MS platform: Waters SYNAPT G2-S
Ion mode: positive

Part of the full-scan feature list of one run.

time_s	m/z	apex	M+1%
360	1039.788	7.4e4	125
360	1169.575	7.3e4	-
360	1170.828	4.8e4	-
360	1181.460	4.2e4	-
360	1050.297	3.9e4	-
360	1100.129	3.8e4	-
360	1100.076	3.3e4	-
360	1111.785	3.0e4	-
360	1045.849	2.9e4	-
360	1102.148	2.3e4	-
360	1111.009	2.2e4	-
361	1101.546	1.3e5	-
361	1169.950	6.8e4	-
361	1168.958	4.2e4	-
361	1168.082	3.2e4	-
361	935.913	2.7e4	-
361	1168.203	2.6e4	-
361	1107.540	2.4e4	-
361	1099.419	2.4e4	-
361	1167.516	2.4e4	-
361	1176.318	2.0e4	112
361	1046.298	2.0e4	-
361	1107.366	1.8e4	-
361	1046.686	1.8e4	-
361	1098.369	1.4e4	-
361	1044.902	1.4e4	-
362	1112.431	7.1e4	-
362	1181.771	5.4e4	-
362	1166.762	4.1e4	-
362	1112.080	3.9e4	-
362	1180.393	2.7e4	-
362	984.536	2.5e4	-
362	1107.317	2.5e4	-
362	1108.074	1.7e4	-
362	1181.324	1.3e4	-
362	1166.893	1.2e4	-
363	1112.254	7.2e4	-
363	1112.194	6.9e4	-
363	1112.134	4.8e4	-
363	1181.518	3.7e4	-
363	1039.134	3.5e4	-
363	1037.462	1.8e4	-
363	1177.191	1.5e4	-
365	1112.369	4.5e4	-
365	1112.310	4.3e4	-
365	1181.710	4.0e4	-
365	1112.017	3.2e4	-
365	1100.430	3.0e4	-
365	1177.391	2.8e4	-
365	1179.893	2.5e4	-
366	1037.002	4.5e4	-
366	1102.077	4.2e4	-
366	1050.630	3.4e4	-
366	1050.572	2.8e4	-
366	1100.661	1.9e4	-
366	995.438	1.8e4	-
366	1039.892	1.1e4	-
366	1170.943	9.2e3	-
367	1181.638	7.3e4	-
367	1181.576	4.3e4	79
367	1050.468	4.1e4	-
367	1170.390	3.1e4	-
367	1100.591	1.4e4	-
368	1181.831	4.9e4	-
368	1112.552	4.8e4	-
368	1181.958	4.7e4	-
368	1169.133	3.7e4	-
368	1112.677	1.9e4	-
369	1181.887	2.3e4	-
369	1166.258	1.8e4	-
369	1040.014	1.3e4	-
369	1112.711	1.3e4	-
373	985.429	1.9e4	-
373	982.431	1.2e4	-
374	985.855	3.1e4	-
374	1170.075	9.1e3	-
375	1112.326	3.7e4	-
375	1101.607	3.5e4	-
375	1169.322	3.2e4	-
375	1100.905	3.0e4	-
375	1166.135	1.9e4	-
375	1101.714	1.6e4	-
375	1166.207	1.5e4	-
375	1166.517	1.5e4	-
375	1097.731	1.4e4	-
375	1100.626	1.0e4	-
375	1181.513	1.0e4	-
376	218.154	4.9e4	-
377	1100.315	3.9e4	27
377	1097.660	3.0e4	-
377	1040.343	2.6e4	-
377	1100.191	2.3e4	54
377	1101.372	2.2e4	-
377	1168.942	1.8e4	-
377	1036.673	1.8e4	-
377	1166.329	1.8e4	-
377	984.749	1.4e4	-
377	1170.267	1.4e4	-
377	1039.292	1.2e4	-
377	1101.013	1.2e4	-
377	1112.367	1.2e4	-
377	1169.134	1.0e4	-
377	1100.770	8.9e3	-
378	936.461	1.4e4	-
378	936.207	1.1e4	-
378	1050.518	9.8e3	-
379	1101.479	2.8e4	-
379	1112.485	2.4e4	-
379	1097.838	2.3e4	-
379	1101.251	2.2e4	-
379	1100.661	2.0e4	-
379	1097.777	1.9e4	-
379	1100.727	1.7e4	-
379	1100.425	1.7e4	-
379	1100.954	1.1e4	-
380	985.534	1.8e4	-
381	1040.341	3.2e4	-
381	1040.402	2.1e4	-
381	1166.254	1.5e4	-
381	1170.449	1.2e4	-
381	1039.398	8.6e3	-
383	1101.718	1.5e4	-
383	1097.782	1.4e4	-
383	1100.229	1.2e4	-
383	1097.484	1.0e4	-
383	936.356	1.0e4	-
383	1097.722	9.7e3	-
383	1101.184	9.3e3	-
385	1169.272	2.5e4	-
385	1040.177	1.8e4	-
385	1166.196	1.6e4	-
385	1040.234	1.5e4	-
385	1166.448	1.3e4	-
385	1166.018	9.5e3	-
385	1039.617	9.2e3	73
385	1039.508	9.1e3	-
385	1037.063	8.9e3	-
385	1166.577	8.6e3	-
385	1036.618	8.3e3	94
386	1097.538	2.0e4	-
386	1112.661	1.0e4	-
386	1101.776	8.5e3	-
386	1101.247	8.3e3	-
391	1169.511	3.0e4	-
391	1169.399	1.6e4	-
391	1170.258	1.6e4	-
391	1166.391	1.5e4	-
391	1166.630	1.4e4	-
391	1169.315	1.2e4	30
393	1100.421	1.8e4	-
393	1101.183	1.7e4	-
393	1097.835	1.2e4	-
393	1101.951	8.8e3	-
395	1169.262	1.3e4	-
395	1181.952	1.1e4	-
395	1165.818	9.2e3	-
396	1050.575	2.2e4	-
396	1050.686	1.8e4	-
396	1040.732	1.1e4	-
396	1040.518	9.5e3	-
396	1039.958	9.4e3	-
397	1112.247	8.5e3	-
398	1040.279	2.0e4	-
398	1040.121	1.5e4	111
398	1039.335	9.9e3	91
398	1036.736	9.3e3	-
398	1039.396	8.7e3	-
400	1101.113	2.9e4	-
400	1101.712	2.5e4	-
400	1100.643	2.3e4	-
400	1098.068	1.6e4	-
400	1050.510	1.5e4	-
400	1101.422	1.5e4	-
400	1101.605	1.3e4	-
400	1100.826	8.6e3	-
403	1097.429	1.5e4	-
403	1112.376	1.4e4	-
403	1097.602	1.2e4	-
403	1100.557	1.1e4	-
426	346.169	1.7e4	19
436	230.248	1.5e4	16
459	354.285	1.6e4	-
465	304.300	2.5e4	21
465	258.279	1.5e4	19
477	520.339	1.2e5	25
478	332.331	4.3e4	23
483	332.331	9.1e4	21
487	365.136	1.2e4	24
490	332.332	4.6e5	20
490	421.233	1.7e4	20
490	399.251	1.5e4	-
491	402.358	2.6e4	22
491	489.210	1.0e4	-
492	496.340	1.4e5	23
492	335.126	2.5e4	-
492	600.432	1.2e4	31
493	517.334	1.2e4	29
493	644.458	1.1e4	33
493	556.406	9.6e3	29
495	284.332	4.4e4	20
499	326.378	3.5e4	22
499	522.356	2.6e4	28
502	482.360	3.5e4	22
505	360.362	2.8e4	27
512	360.363	1.1e5	23
514	430.389	1.9e4	26
515	566.382	9.8e3	28
525	556.441	1.2e4	31
526	524.370	5.2e4	-
526	512.415	1.6e4	-
526	468.388	1.3e4	23
527	363.310	1.8e4	22
527	407.336	1.2e4	29
527	297.240	9.7e3	18
531	269.099	1.7e4	-
532	388.393	8.9e3	30
542	526.431	8.6e3	30
543	377.326	9.5e3	19
543	482.405	8.9e3	29
543	421.352	8.7e3	25
558	726.535	9.4e3	43
559	391.342	1.0e4	-
559	682.509	9.9e3	42
580	579.425	9.4e3	-
581	557.412	9.3e3	-
597	429.239	3.5e4	23
597	413.266	3.1e4	22
597	803.541	8.6e3	-
621	457.271	1.2e4	28
621	441.297	1.0e4	27
638	550.628	6.8e4	36
638	826.624	1.0e4	51
639	509.323	5.3e4	26
639	493.349	2.4e4	27
639	327.253	1.7e4	19
639	488.394	1.2e4	28
642	782.597	9.9e3	54
645	738.571	8.6e3	39
669	593.418	8.5e3	36
673	663.453	1.4e4	42
673	685.435	9.5e3	45
673	701.409	8.4e3	50
694	537.355	1.1e5	26
694	521.381	4.6e4	28
694	516.425	3.9e4	32
694	355.284	2.5e4	17
694	327.253	1.1e4	21
694	1019.773	1.0e4	61
758	522.597	1.4e4	40
771	355.284	9.9e3	19
772	565.386	6.1e4	28
772	549.412	2.4e4	33
772	544.457	2.2e4	33
786	214.918	3.0e4	-
786	139.988	9.8e3	-
789	1040.124	8.6e3	121
790	1036.791	1.3e4	-
790	1101.364	1.1e4	-
790	982.222	1.0e4	-
790	1097.778	1.0e4	-
790	1166.140	1.0e4	-
790	1036.681	9.9e3	-
790	1036.735	9.9e3	-
790	1039.513	9.8e3	89
790	1040.236	9.7e3	-
790	982.381	9.6e3	-
790	1170.386	9.3e3	-
790	985.645	9.2e3	-
790	1166.328	9.2e3	-
790	1169.326	9.1e3	100
790	1169.199	9.0e3	88
790	1039.406	8.9e3	-
790	1100.482	8.6e3	-
790	1097.835	8.5e3	-
790	985.750	8.4e3	-
792	1097.657	4.6e4	-
792	1100.602	3.4e4	26
792	1097.598	2.4e4	-
792	1101.250	2.3e4	-
792	1100.536	2.2e4	89
792	1097.954	2.2e4	-
792	1100.774	2.2e4	28
792	1100.425	1.7e4	54
792	1101.719	1.7e4	-
792	1097.724	1.7e4	-
792	1101.485	1.5e4	-
792	1098.013	1.4e4	-
792	1112.190	1.2e4	-
792	1097.484	1.1e4	-
792	1100.254	1.0e4	-
792	1100.366	9.6e3	-
792	1101.893	9.1e3	-
792	1166.264	8.8e3	-
792	982.329	8.6e3	-
792	1112.555	8.5e3	-
794	982.270	3.6e4	-
794	984.746	3.1e4	-
794	985.012	8.6e3	-
